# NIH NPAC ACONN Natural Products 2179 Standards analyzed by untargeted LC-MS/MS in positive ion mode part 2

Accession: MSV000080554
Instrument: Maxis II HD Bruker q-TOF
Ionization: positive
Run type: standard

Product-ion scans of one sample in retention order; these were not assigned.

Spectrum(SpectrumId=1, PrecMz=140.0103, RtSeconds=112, mz_array=np.array([78.9947,88.9015,88.9570,97.0065,99.0029,103.1411,104.9547,110.0025,119.9920,120.0254,120.9904,124.9663,125.0005,125.9705]), intensity_array=np.array([23,13,9,81,98,14,9,33,8,17,5,100,8,13]))

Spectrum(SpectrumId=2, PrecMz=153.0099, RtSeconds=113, mz_array=np.array([74.9291,78.9964,88.9906,90.9404,90.9795,97.0069,100.9578,101.0139,102.0129,104.9258,104.9574,108.9902,109.0096,110.0188,111.0200,114.9946,115.0212,118.0163,120.0252,120.9390,120.9907,122.9699,123.0097,123.9782,124.0068,124.9835,132.0145,135.0917,137.9226,138.9944,140.9801,141.0146,141.9860,143.0043,143.9820,150.9634]), intensity_array=np.array([3,42,4,5,7,100,6,4,8,5,5,12,10,27,4,5,14,12,6,3,12,11,21,4,7,4,5,4,6,11,41,43,8,6,4,5]))

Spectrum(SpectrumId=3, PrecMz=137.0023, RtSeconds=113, mz_array=np.array([77.9871,78.9158,86.0020,86.9920,87.9995,90.0039,94.9346,95.0095,95.9985,97.0059,100.9700,102.0010,104.0150,105.9375,107.0073,108.0049,116.0065,118.9483]), intensity_array=np.array([18,4,26,75,10,8,3,100,67,8,3,3,36,3,4,3,21,3]))

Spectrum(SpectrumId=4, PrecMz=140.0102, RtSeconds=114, mz_array=np.array([74.9819,76.9620,78.9955,90.9678,90.9966,96.9719,97.0073,97.9757,98.9999,101.0032,104.9571,118.0160,118.9987,122.9710,124.9668,125.0002,125.9574,127.9506,132.0011]), intensity_array=np.array([15,8,44,16,7,12,100,19,57,17,28,8,10,22,59,30,26,11,40]))

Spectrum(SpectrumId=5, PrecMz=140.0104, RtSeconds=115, mz_array=np.array([76.9479,78.9973,80.9781,80.9905,81.0136,83.9767,88.9917,90.9883,97.0062,99.0035,102.9877,108.9704,111.9938,113.0706,115.0165,117.0109,118.9967,119.0162,122.0644,122.9846,124.9626,125.9534,125.9739,131.9976]), intensity_array=np.array([8,59,16,19,11,9,18,9,38,100,13,17,9,7,9,7,13,14,12,15,9,20,14,12]))

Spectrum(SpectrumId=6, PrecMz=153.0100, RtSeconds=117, mz_array=np.array([78.9339,78.9952,79.0203,88.9629,88.9891,90.9395,90.9691,92.9968,97.0082,98.0224,100.9783,101.0146,104.9602,104.9952,105.9955,106.9712,109.0123,111.0199,118.0157,122.9699,123.0097,132.0142,138.9583,139.0004,140.9813,141.0180,141.9866,150.9645]), intensity_array=np.array([5,22,12,4,12,6,7,9,100,5,7,14,3,30,4,5,13,6,12,13,48,14,5,19,29,35,14,4]))

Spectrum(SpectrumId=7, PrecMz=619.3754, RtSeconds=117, mz_array=np.array([265.1725,292.1830,293.1814,310.1915,311.1982,312.2076]), intensity_array=np.array([15,6,4,100,32,3]))

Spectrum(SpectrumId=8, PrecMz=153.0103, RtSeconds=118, mz_array=np.array([72.9356,78.9952,88.9607,88.9930,90.9482,92.0090,94.9726,97.0080,101.0143,104.0151,104.9566,104.9931,108.9892,109.0114,110.0165,114.0035,115.0153,118.0197,118.9752,122.9702,123.0057,123.9721,124.0060,124.9826,132.0129,136.1010,138.9624,139.0023,140.0026,140.9805,141.0162]), intensity_array=np.array([4,32,3,7,3,4,3,100,26,5,4,16,4,7,14,7,4,7,3,18,20,6,4,4,10,3,4,9,3,20,23]))

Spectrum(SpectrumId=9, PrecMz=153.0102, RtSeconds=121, mz_array=np.array([75.9517,78.9948,79.0209,83.9922,88.9573,88.9926,89.9012,90.9627,93.9658,97.0076,100.0083,101.0136,102.9313,104.9593,104.9957,105.9672,106.9938,108.9918,109.0083,110.0181,114.0013,115.0181,118.0156,120.9865,122.9686,123.0098,125.0016,132.0144,132.9549,136.9820,137.9312,138.9516,139.0000,140.9792,141.0151,141.9917]), intensity_array=np.array([7,24,13,5,4,13,5,4,7,100,7,33,4,9,31,6,12,6,6,17,6,15,28,4,8,32,6,8,5,3,5,11,20,20,23,16]))

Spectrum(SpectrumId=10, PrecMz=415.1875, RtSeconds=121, mz_array=np.array([173.0844,174.0922,184.0644,185.0727,186.0867,197.0689,198.0912,199.0868,200.0959,201.0983,210.0912,211.0941,212.0954,213.1012,222.0897,223.0985,224.1047,225.1018,236.1071,237.1107,238.0901,238.1231,252.1059,262.1314,266.1274,267.1190,282.1113,293.1278,294.1159,321.1253,342.1418,353.1528,371.1597,379.1659,397.1732,415.1878]), intensity_array=np.array([36,31,14,40,20,37,12,68,79,16,19,13,25,13,14,17,18,15,25,12,16,16,22,12,13,12,17,15,16,13,19,18,29,13,12,100]))

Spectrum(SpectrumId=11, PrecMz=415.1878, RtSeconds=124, mz_array=np.array([93.0702,153.0200,173.0827,174.0896,185.0718,186.0890,197.0728,198.0832,199.0872,200.0956,201.1030,210.0920,212.0919,222.0878,224.1089,236.1069,238.0946,250.0848,252.1002,261.1039,262.1160,266.1131,268.1029,281.1326,296.1256,308.1374,319.1443,323.1476,342.1336,353.1490,355.1725,371.1587,383.1614,386.1623,398.1623,415.1881]), intensity_array=np.array([12,19,13,15,38,16,13,33,56,100,29,16,33,17,16,13,13,17,13,13,14,18,13,19,16,22,12,13,14,89,16,44,33,25,20,98]))

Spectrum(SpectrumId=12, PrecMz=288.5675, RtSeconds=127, mz_array=np.array([91.0588,96.0818,98.9745,109.9685,110.9758,116.9870,121.0663,134.9935,142.0655,144.0560,145.0689,150.0903,153.0059,154.0657,158.0766,158.9947,159.0826,163.0785,171.0788,172.0789,176.1100,176.9880,183.0684,186.0070,186.0914,195.0000,195.9975,207.0000,213.0091,214.0868,214.1205,215.0761,221.0524,232.0922,242.1746,250.1101]), intensity_array=np.array([18,20,100,11,21,46,46,41,12,21,21,10,28,16,25,12,11,11,43,11,11,63,18,16,20,76,10,11,20,74,13,14,11,13,10,15]))
